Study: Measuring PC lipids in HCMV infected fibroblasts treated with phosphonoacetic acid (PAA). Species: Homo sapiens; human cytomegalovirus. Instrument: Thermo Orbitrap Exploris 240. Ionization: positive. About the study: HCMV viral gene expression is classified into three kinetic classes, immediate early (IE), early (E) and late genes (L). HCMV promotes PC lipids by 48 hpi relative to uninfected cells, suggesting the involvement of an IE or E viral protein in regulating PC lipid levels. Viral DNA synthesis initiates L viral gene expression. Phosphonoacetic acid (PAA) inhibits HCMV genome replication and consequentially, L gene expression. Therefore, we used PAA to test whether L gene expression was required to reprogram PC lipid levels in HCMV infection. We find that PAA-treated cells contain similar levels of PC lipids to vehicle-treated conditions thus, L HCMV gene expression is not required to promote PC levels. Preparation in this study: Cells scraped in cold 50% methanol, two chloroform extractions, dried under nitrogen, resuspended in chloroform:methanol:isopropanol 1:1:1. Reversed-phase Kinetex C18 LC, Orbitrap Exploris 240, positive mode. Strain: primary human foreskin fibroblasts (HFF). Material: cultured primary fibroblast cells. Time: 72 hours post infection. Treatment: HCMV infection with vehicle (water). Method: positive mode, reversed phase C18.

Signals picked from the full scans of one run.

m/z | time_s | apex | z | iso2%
900.5602 | 380 | 4.1e5 | 1 | -
814.5589 | 380 | 2.7e5 | 1 | -
873.4862 | 380 | 1.3e5 | - | -
550.5298 | 380 | 9.2e4 | - | -
557.2570 | 380 | 6.9e4 | - | -
672.5411 | 381 | 6.8e5 | 1 | -
694.5224 | 381 | 6.0e5 | 1 | -
599.5032 | 381 | 5.4e5 | 1 | -
1182.6340 | 381 | 3.7e5 | - | -
903.4969 | 381 | 3.6e5 | 1 | -
738.5278 | 381 | 2.2e5 | - | -
1104.6182 | 381 | 1.6e5 | - | -
467.3828 | 381 | 1.2e5 | - | -
612.1820 | 381 | 1.1e5 | - | -
699.2560 | 381 | 1.1e5 | - | -
1062.6333 | 382 | 7.2e5 | 1 | -
859.5300 | 382 | 4.7e5 | 1 | -
463.4258 | 382 | 3.7e5 | - | -
423.3257 | 382 | 3.1e5 | - | -
800.5789 | 382 | 1.6e5 | - | -
618.4642 | 382 | 1.5e5 | - | -
544.4360 | 382 | 1.3e5 | - | -
624.2359 | 382 | 1.0e5 | - | -
712.4863 | 383 | 7.8e5 | 1 | -
749.5318 | 383 | 6.3e5 | 1 | -
313.2737 | 383 | 2.7e5 | - | -
317.2410 | 383 | 2.6e5 | - | -
833.5011 | 383 | 2.6e5 | - | -
1125.7974 | 383 | 2.0e5 | - | -
906.2586 | 383 | 1.7e5 | - | -
210.2045 | 383 | 1.1e5 | - | -
355.0698 | 383 | 1.0e5 | - | -
816.5748 | 384 | 4.9e5 | 1 | -
793.4964 | 384 | 3.9e5 | - | -
850.6516 | 384 | 1.8e5 | - | -
395.3495 | 384 | 1.8e5 | - | -
731.5209 | 384 | 1.7e5 | - | -
808.6062 | 384 | 1.4e5 | - | -
279.0932 | 384 | 1.1e5 | - | -
836.6341 | 384 | 1.1e5 | - | -
926.5749 | 385 | 4.6e5 | 1 | -
764.5440 | 385 | 4.2e5 | 1 | -
962.6348 | 386 | 8.2e5 | 1 | 19
840.5754 | 386 | 3.6e5 | 1 | -
986.6701 | 386 | 3.1e5 | - | -
756.4784 | 386 | 2.6e5 | - | -
769.4984 | 386 | 2.5e5 | - | -
340.3573 | 387 | 4.0e5 | - | -
1004.6823 | 387 | 2.2e5 | - | -
945.4862 | 387 | 2.1e5 | - | -
944.6230 | 387 | 1.9e5 | - | -
698.5561 | 388 | 7.7e5 | 1 | -
720.5375 | 388 | 6.8e5 | 1 | -
734.4964 | 388 | 6.2e5 | 1 | 24
690.5066 | 388 | 5.9e5 | 1 | -
634.4804 | 388 | 5.2e5 | 1 | -
862.6528 | 388 | 5.0e5 | 1 | -
738.5641 | 388 | 4.4e5 | 1 | -
608.4649 | 388 | 2.1e5 | - | -
761.5887 | 388 | 1.9e5 | - | -
740.5227 | 388 | 1.7e5 | - | -
464.4288 | 388 | 1.5e5 | - | -
924.5063 | 388 | 1.4e5 | - | -
534.4516 | 388 | 1.1e5 | - | -
907.2595 | 388 | 9.3e4 | - | -
221.1172 | 388 | 9.1e4 | - | -
757.5373 | 389 | 7.1e5 | 1 | -
834.6220 | 389 | 6.8e5 | 1 | -
813.5025 | 389 | 3.8e5 | 1 | -
437.3600 | 389 | 3.8e5 | - | -
848.6377 | 389 | 3.7e5 | 1 | -
397.3675 | 389 | 2.1e5 | - | -
724.4885 | 389 | 1.5e5 | - | -
752.5220 | 389 | 1.4e5 | - | -
559.4929 | 389 | 1.2e5 | - | -
895.5309 | 389 | 9.8e4 | - | -
590.4784 | 389 | 9.4e4 | - | -
238.1674 | 389 | 8.2e4 | - | -
836.4630 | 390 | 6.3e5 | 1 | -
883.5303 | 390 | 5.3e5 | 1 | -
866.5750 | 390 | 3.2e5 | 1 | -
955.4862 | 390 | 2.8e5 | 1 | -
716.4625 | 390 | 2.3e5 | - | -
761.2200 | 390 | 2.2e5 | - | -
551.5035 | 390 | 1.7e5 | - | -
283.2631 | 390 | 1.5e5 | - | -
589.5193 | 390 | 1.4e5 | - | -
205.0858 | 390 | 8.6e4 | - | -
1048.6749 | 391 | 7.6e5 | 1 | -
1026.6939 | 391 | 5.1e5 | - | -
828.5594 | 391 | 2.7e5 | - | -
761.5163 | 391 | 2.6e5 | - | -
871.5307 | 391 | 1.9e5 | - | -
842.5874 | 391 | 1.4e5 | - | -
493.4242 | 391 | 1.3e5 | - | -
900.5805 | 392 | 4.6e5 | - | -
921.6984 | 392 | 4.0e5 | - | -
708.5542 | 392 | 3.3e5 | 1 | -
963.7447 | 392 | 3.1e5 | 1 | -
1020.5820 | 392 | 3.0e5 | - | -
949.7298 | 392 | 2.1e5 | - | -
890.5757 | 392 | 2.0e5 | - | -
750.5052 | 392 | 1.5e5 | - | -
662.4755 | 393 | 4.6e5 | 1 | -
782.4950 | 393 | 1.9e5 | - | -
463.3781 | 393 | 1.9e5 | - | -
935.7136 | 393 | 1.6e5 | - | -
803.5966 | 393 | 1.1e5 | - | -
708.5351 | 393 | 4.4e5 | - | -
760.5127 | 393 | 4.2e5 | - | -
925.2708 | 393 | 3.0e5 | - | -
933.5457 | 393 | 1.6e5 | - | -
425.4465 | 393 | 1.1e5 | - | -
700.2526 | 393 | 1.1e5 | - | -
711.5408 | 394 | 7.5e5 | 1 | -
686.5566 | 394 | 3.9e5 | - | -
905.5124 | 394 | 3.4e5 | - | -
741.5515 | 394 | 2.4e5 | - | -
230.2115 | 394 | 1.3e5 | - | -
818.5902 | 395 | 6.8e5 | 1 | -
601.5188 | 395 | 4.4e5 | 1 | -
801.5640 | 395 | 3.6e5 | - | -
875.5033 | 395 | 3.5e5 | - | -
896.6224 | 395 | 2.7e5 | - | -
548.5034 | 395 | 2.5e5 | - | -
786.6004 | 395 | 2.1e5 | - | -
998.4531 | 395 | 1.4e5 | - | -
274.2740 | 395 | 1.1e5 | - | -
563.4668 | 396 | 6.5e5 | 1 | -
823.5458 | 396 | 5.4e5 | 1 | -
938.6692 | 396 | 4.0e5 | - | -
664.5870 | 396 | 2.4e5 | - | -
1017.4872 | 396 | 2.2e5 | - | -
845.5272 | 396 | 2.0e5 | - | -
650.5714 | 396 | 2.0e5 | - | -
430.9136 | 396 | 1.7e5 | - | -
862.4787 | 397 | 7.4e5 | 1 | -
710.4731 | 397 | 2.0e5 | - | -
811.4832 | 397 | 1.3e5 | - | -
716.5662 | 398 | 6.8e5 | - | -
808.5123 | 398 | 2.6e5 | - | -
716.5224 | 399 | 7.7e5 | - | -
266.2841 | 399 | 7.0e5 | - | -
871.5693 | 399 | 3.3e5 | - | -
893.5510 | 399 | 2.2e5 | - | -
748.5122 | 399 | 1.9e5 | - | -
611.1849 | 399 | 1.5e5 | - | -
864.6396 | 400 | 4.5e5 | 1 | -
734.5693 | 400 | 3.7e5 | 1 | -
950.6696 | 400 | 2.7e5 | - | -
710.6762 | 400 | 2.3e5 | - | -
228.2322 | 400 | 1.8e5 | - | -
766.5352 | 400 | 1.6e5 | - | -
453.3668 | 400 | 9.6e4 | - | -
964.6846 | 401 | 4.3e5 | 1 | -
581.5727 | 401 | 3.0e5 | - | -
652.6354 | 401 | 2.7e5 | - | -
936.6532 | 401 | 2.6e5 | - | -
742.4781 | 401 | 2.5e5 | - | -
923.5017 | 401 | 2.1e5 | - | -
724.6923 | 401 | 1.8e5 | - | -
548.4670 | 401 | 1.7e5 | - | -
748.5558 | 401 | 1.2e5 | - | -
226.2529 | 402 | 6.0e5 | - | -
901.5181 | 402 | 5.0e5 | 1 | -
1235.7984 | 402 | 3.7e5 | - | -
922.6372 | 402 | 3.6e5 | - | -
559.5172 | 402 | 2.7e5 | - | -
297.2188 | 402 | 1.4e5 | - | -
624.2357 | 402 | 9.6e4 | - | -
928.5907 | 403 | 7.4e5 | 1 | -
715.5747 | 403 | 3.8e5 | - | -
447.3468 | 403 | 2.3e5 | - | -
834.5272 | 403 | 1.4e5 | - | -
931.5281 | 404 | 8.0e5 | 1 | -
888.4950 | 404 | 4.5e5 | 1 | -
717.5256 | 404 | 3.3e5 | - | -
802.5952 | 404 | 1.8e5 | - | -
714.5056 | 405 | 6.7e5 | - | -
988.6842 | 405 | 4.5e5 | - | -
974.6693 | 405 | 4.3e5 | - | -
688.4300 | 405 | 3.6e5 | - | -
768.4930 | 406 | 3.9e5 | - | -
816.5431 | 406 | 2.7e5 | - | -
805.5564 | 407 | 7.8e5 | - | -
786.5266 | 407 | 4.4e5 | - | -
774.5738 | 407 | 4.0e5 | - | -
760.5853 | 408 | 6.0e5 | - | -
1076.8413 | 408 | 5.1e5 | - | -
1434.1106 | 408 | 3.8e5 | - | -
664.5271 | 409 | 7.2e5 | - | -
855.5156 | 409 | 4.1e5 | - | -
892.5916 | 409 | 4.1e5 | - | -
792.5760 | 410 | 7.1e5 | - | -
793.5438 | 410 | 6.6e5 | 2 | -
806.4926 | 410 | 4.6e5 | - | -
1261.8149 | 410 | 4.3e5 | - | -
877.5039 | 410 | 4.0e5 | - | -
802.5352 | 410 | 3.6e5 | - | -
930.6064 | 411 | 7.5e5 | 1 | -
